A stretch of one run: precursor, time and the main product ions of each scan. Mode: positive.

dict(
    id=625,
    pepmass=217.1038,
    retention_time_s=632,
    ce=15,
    MZ=[108.067,130.064,132.993,135.079,143.087,151.035,156.099,165.084,186.102,187.114,203.073,217.103],
    height=[432,613,386,545,515,477,477,386,591,909,523,1000]
)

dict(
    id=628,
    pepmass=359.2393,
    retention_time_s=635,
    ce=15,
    MZ=[145.107,152.824,168.161,170.958,183.073,208.169,253.040,272.833,285.223,313.201,326.655,336.369,339.070,350.275],
    height=[423,346,356,404,414,327,356,375,1000,481,461,327,423,481]
)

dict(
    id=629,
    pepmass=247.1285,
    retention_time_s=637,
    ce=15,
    MZ=[106.068,121.098,140.916,144.989,148.075,158.095,174.061,175.078,194.114,210.918,218.023,234.258],
    height=[611,750,389,444,528,944,694,611,500,833,972,1000]
)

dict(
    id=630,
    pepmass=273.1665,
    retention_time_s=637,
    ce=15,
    MZ=[103.055,134.097,149.041,153.028,188.107,206.082,255.124,273.167],
    height=[419,395,349,1000,349,419,419,628]
)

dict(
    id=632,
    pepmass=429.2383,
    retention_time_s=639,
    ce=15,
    MZ=[101.018,106.978,149.160,209.865,241.872,268.789,305.109,314.936,334.196,339.877,358.042,360.670,398.787,422.326],
    height=[356,331,695,305,313,313,347,339,585,441,381,322,1000,356]
)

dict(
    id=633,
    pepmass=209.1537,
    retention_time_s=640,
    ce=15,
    MZ=[111.078,115.124,124.054,143.084,165.092,166.095,193.119,194.132,195.135,197.122,209.150],
    height=[394,373,394,590,771,524,312,558,262,410,1000]
)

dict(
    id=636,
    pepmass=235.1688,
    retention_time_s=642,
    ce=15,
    MZ=[106.147,110.118,112.983,138.065,138.093,168.198,179.177,179.863,190.094,191.077,199.961,205.936,216.892,231.122],
    height=[732,780,561,1000,537,756,780,732,584,805,610,463,634,878]
)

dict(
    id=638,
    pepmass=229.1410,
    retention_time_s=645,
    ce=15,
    MZ=[102.975,105.848,109.123,110.947,135.849,145.089,167.021,167.102,174.130,176.094,184.013,195.107,215.093,229.140],
    height=[74,215,76,95,172,68,189,88,78,81,91,71,74,1000]
)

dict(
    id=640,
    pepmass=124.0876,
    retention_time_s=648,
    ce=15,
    MZ=[110.064,124.087],
    height=[109,1000]
)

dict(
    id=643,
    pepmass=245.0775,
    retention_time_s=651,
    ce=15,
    MZ=[108.042,148.076,148.086,165.071,166.093,170.093,174.065,179.106,190.115],
    height=[1000,667,455,597,455,576,758,667,849]
)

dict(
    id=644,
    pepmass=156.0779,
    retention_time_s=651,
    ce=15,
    MZ=[126.759],
    height=[1000]
)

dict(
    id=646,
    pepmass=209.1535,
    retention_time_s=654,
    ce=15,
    MZ=[108.133,122.881,132.140,137.059,153.091,162.805,170.102,172.142,185.988,194.852,196.186,200.112,202.015,209.152],
    height=[298,255,340,326,198,227,270,262,192,206,291,170,241,1000]
)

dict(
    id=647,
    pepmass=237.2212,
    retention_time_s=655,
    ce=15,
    MZ=[112.082,120.080,127.995,149.099,160.086,160.098,181.114,207.031,214.971],
    height=[536,715,500,786,893,715,750,1000,786]
)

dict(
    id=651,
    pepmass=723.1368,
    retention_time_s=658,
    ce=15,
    MZ=[158.924,222.208,274.860,368.092,369.296,404.421,424.430,433.120,463.692,485.440,573.654,593.324,620.443,698.382],
    height=[389,495,421,484,432,411,411,547,432,642,442,600,1000,474]
)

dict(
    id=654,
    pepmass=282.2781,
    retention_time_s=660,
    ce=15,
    MZ=[107.011,123.036,124.890,139.014,148.127,167.993,170.164,210.089,213.039,219.952,248.306,251.301,253.217,257.909],
    height=[1000,922,922,569,588,823,647,686,745,647,784,686,862,627]
)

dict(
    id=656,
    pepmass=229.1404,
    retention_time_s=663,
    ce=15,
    MZ=[103.017,117.976,121.075,138.019,151.037,152.165,158.132,189.048,201.153,208.115,212.964,221.865,223.908,229.140],
    height=[238,222,192,315,215,208,208,177,215,185,176,200,177,1000]
)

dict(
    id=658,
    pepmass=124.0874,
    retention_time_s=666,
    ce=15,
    MZ=[110.084],
    height=[1000]
)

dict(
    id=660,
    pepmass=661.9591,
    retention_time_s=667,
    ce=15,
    MZ=[119.982,161.889,198.844,224.874,296.944,310.033,340.346,410.941,423.012,454.026,465.820,468.480,508.198,546.339],
    height=[583,440,714,524,548,595,512,679,488,452,464,500,1000,774]
)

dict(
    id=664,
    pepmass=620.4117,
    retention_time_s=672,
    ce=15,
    MZ=[185.883,368.812,405.930,429.177,548.613,591.324,611.808,620.403],
    height=[214,505,230,505,505,322,566,1000]
)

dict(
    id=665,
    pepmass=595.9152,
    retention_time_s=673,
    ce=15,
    MZ=[119.095,122.923,242.847,242.924,325.144,365.906,410.768,520.226],
    height=[559,412,559,588,441,529,471,1000]
)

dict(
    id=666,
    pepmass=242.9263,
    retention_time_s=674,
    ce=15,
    MZ=[145.063,151.045,156.054,157.097,183.980,187.088,188.011,188.021,232.091],
    height=[500,706,412,556,676,500,1000,765,853]
)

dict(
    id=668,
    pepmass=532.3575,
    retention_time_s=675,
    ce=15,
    MZ=[153.078,284.153,295.950,296.809,302.137,303.252,315.228,378.968,394.973,443.738,485.581,487.298,521.770,532.354],
    height=[726,562,534,699,548,534,1000,562,521,809,534,548,576,699]
)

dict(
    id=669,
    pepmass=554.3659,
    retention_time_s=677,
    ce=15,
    MZ=[181.132,188.054,201.860,311.085,324.162,329.941,333.072,401.002,403.888,408.908,417.464,454.355,455.163,472.790],
    height=[533,380,667,317,350,617,583,600,533,317,700,1000,267,333]
)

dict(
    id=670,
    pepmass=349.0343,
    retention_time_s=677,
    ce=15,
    MZ=[115.005,207.101,215.262,216.834,242.124,254.929,256.914,282.911,324.855],
    height=[368,630,526,658,395,1000,395,816,421]
)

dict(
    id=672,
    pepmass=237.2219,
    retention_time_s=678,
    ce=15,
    MZ=[109.032,122.927,129.866,133.007,153.913,156.063,167.851,179.070,182.224,198.101,201.054,214.919,221.994,222.862],
    height=[489,959,571,612,1000,673,469,547,735,469,857,816,918,877]
)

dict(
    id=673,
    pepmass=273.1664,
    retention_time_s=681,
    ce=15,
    MZ=[137.094,146.093,190.151,199.072,231.125,273.165],
    height=[608,451,490,1000,333,687]
)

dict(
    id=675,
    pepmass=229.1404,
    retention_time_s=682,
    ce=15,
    MZ=[111.013,121.978,124.044,130.096,144.105,149.067,151.038,156.053,160.031,168.118,170.083,213.049,214.084,229.142],
    height=[139,163,139,139,187,211,206,148,215,167,211,167,163,1000]
)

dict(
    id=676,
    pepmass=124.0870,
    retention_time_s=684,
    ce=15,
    MZ=[124.085],
    height=[1000]
)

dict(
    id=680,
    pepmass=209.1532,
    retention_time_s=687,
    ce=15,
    MZ=[105.066,107.085,125.057,127.055,158.023,179.067,193.117,193.121,209.151],
    height=[442,257,229,229,229,257,350,300,1000]
)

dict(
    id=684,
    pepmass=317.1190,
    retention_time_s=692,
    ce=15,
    MZ=[107.062,107.087,123.077,131.943,135.010,165.026,205.085,220.095,233.107,260.235,279.091,298.894,317.117,317.123],
    height=[555,172,272,587,163,261,207,163,261,185,348,294,1000,468]
)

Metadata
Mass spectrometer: Waters SYNAPT G2-S
